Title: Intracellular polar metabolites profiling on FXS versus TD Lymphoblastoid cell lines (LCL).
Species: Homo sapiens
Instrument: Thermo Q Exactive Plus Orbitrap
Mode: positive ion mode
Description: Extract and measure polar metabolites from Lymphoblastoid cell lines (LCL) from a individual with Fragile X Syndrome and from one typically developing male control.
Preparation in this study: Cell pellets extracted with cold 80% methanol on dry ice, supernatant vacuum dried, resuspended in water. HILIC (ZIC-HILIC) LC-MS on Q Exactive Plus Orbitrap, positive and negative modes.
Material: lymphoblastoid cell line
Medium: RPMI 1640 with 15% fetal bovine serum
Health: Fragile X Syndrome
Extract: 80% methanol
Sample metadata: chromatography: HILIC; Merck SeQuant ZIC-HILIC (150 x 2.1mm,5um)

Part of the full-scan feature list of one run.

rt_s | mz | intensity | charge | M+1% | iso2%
387 | 233.078 | 3.1e4 | - | - | -
387 | 344.227 | 2.9e4 | - | - | -
389 | 217.118 | 1.0e5 | - | - | -
389 | 180.044 | 5.8e4 | - | - | -
389 | 148.112 | 5.1e4 | - | - | -
389 | 160.116 | 4.8e4 | - | - | -
389 | 196.126 | 4.3e4 | - | - | -
389 | 468.389 | 4.0e4 | - | - | -
389 | 392.287 | 3.8e4 | - | - | -
389 | 121.101 | 3.1e4 | - | - | -
389 | 230.175 | 3.0e4 | - | - | -
389 | 135.117 | 3.0e4 | - | - | -
390 | 97.992 | 7.6e4 | - | - | -
390 | 212.084 | 6.7e4 | - | - | -
390 | 160.108 | 5.6e4 | - | - | -
392 | 378.132 | 2.7e5 | - | - | -
392 | 250.201 | 2.2e5 | - | - | -
392 | 214.099 | 9.1e4 | - | - | -
392 | 219.059 | 9.0e4 | - | - | -
392 | 194.102 | 8.8e4 | - | - | -
392 | 151.112 | 8.3e4 | - | - | -
392 | 165.068 | 6.9e4 | - | - | -
392 | 218.025 | 4.5e4 | - | - | -
393 | 446.167 | 5.5e4 | - | - | -
394 | 156.102 | 2.3e5 | - | - | -
394 | 237.163 | 7.5e4 | - | - | -
396 | 371.121 | 1.4e5 | - | - | -
397 | 231.134 | 1.4e5 | - | - | -
397 | 251.054 | 1.4e5 | - | - | -
399 | 390.148 | 3.1e5 | 1 | 31 | -
399 | 98.060 | 2.2e5 | - | - | -
399 | 297.079 | 2.0e5 | - | - | -
399 | 240.587 | 1.6e5 | - | - | -
399 | 236.073 | 1.6e5 | - | - | -
399 | 309.035 | 1.2e5 | - | - | -
400 | 115.466 | 3.1e5 | - | - | -
400 | 116.681 | 3.1e5 | - | - | -
400 | 192.576 | 2.4e5 | - | - | -
400 | 365.105 | 2.2e5 | - | - | -
400 | 310.107 | 1.4e5 | - | - | -
400 | 272.185 | 1.3e5 | - | - | -
400 | 372.318 | 8.2e4 | - | - | -
400 | 194.048 | 8.1e4 | - | - | -
402 | 384.143 | 3.0e5 | - | - | -
402 | 115.465 | 2.8e5 | - | - | -
402 | 483.229 | 2.5e5 | - | - | -
402 | 71.073 | 1.8e5 | - | - | -
402 | 294.129 | 1.8e5 | - | - | -
402 | 245.136 | 1.8e5 | - | - | -
402 | 160.097 | 1.5e5 | - | - | -
402 | 220.093 | 1.2e5 | - | - | -
403 | 203.139 | 2.0e5 | - | - | -
403 | 412.130 | 1.6e5 | - | - | -
403 | 116.375 | 1.5e5 | - | - | -
403 | 115.767 | 1.2e5 | - | - | -
403 | 261.120 | 8.7e4 | - | - | -
404 | 189.123 | 1.6e5 | - | - | -
404 | 252.048 | 1.4e5 | - | - | -
406 | 136.076 | 2.7e5 | - | - | -
406 | 158.092 | 1.5e5 | - | - | -
406 | 206.102 | 1.3e5 | - | - | -
406 | 172.112 | 9.4e4 | - | - | -
406 | 222.116 | 8.5e4 | - | - | -
407 | 241.154 | 2.2e5 | - | - | -
409 | 165.055 | 3.2e5 | - | - | -
409 | 136.112 | 7.7e4 | - | - | -
409 | 446.167 | 6.2e4 | - | - | -
410 | 200.027 | 1.1e5 | - | - | -
410 | 123.044 | 9.1e4 | - | - | -
410 | 204.226 | 7.5e4 | - | - | -
410 | 223.154 | 4.4e4 | - | - | -
410 | 310.057 | 3.8e4 | - | - | -
412 | 154.134 | 7.6e4 | - | - | -
412 | 149.060 | 7.5e4 | - | - | -
412 | 209.154 | 6.2e4 | - | - | -
412 | 169.097 | 5.2e4 | - | - | -
412 | 150.113 | 3.5e4 | - | - | -
413 | 143.082 | 1.2e5 | - | - | -
413 | 218.025 | 5.8e4 | - | - | -
413 | 147.080 | 5.4e4 | - | - | -
413 | 109.101 | 4.4e4 | - | - | -
413 | 89.060 | 4.2e4 | - | - | -
413 | 158.081 | 4.1e4 | - | - | -
413 | 240.142 | 3.8e4 | - | - | -
413 | 167.118 | 3.2e4 | - | - | -
414 | 146.081 | 2.8e5 | - | - | -
414 | 229.154 | 2.6e5 | - | - | -
414 | 156.991 | 1.6e5 | - | - | -
414 | 158.986 | 7.3e4 | - | - | -
414 | 127.087 | 6.9e4 | - | - | -
414 | 100.040 | 5.5e4 | - | - | -
414 | 217.158 | 5.4e4 | - | - | -
414 | 436.342 | 5.3e4 | - | - | -
414 | 342.336 | 5.0e4 | - | - | -
414 | 78.956 | 4.0e4 | - | - | -
414 | 178.035 | 3.9e4 | - | - | -
414 | 125.082 | 3.8e4 | - | - | -
414 | 133.105 | 3.5e4 | - | - | -
416 | 216.975 | 1.1e5 | - | - | -
416 | 222.112 | 9.5e4 | - | - | -
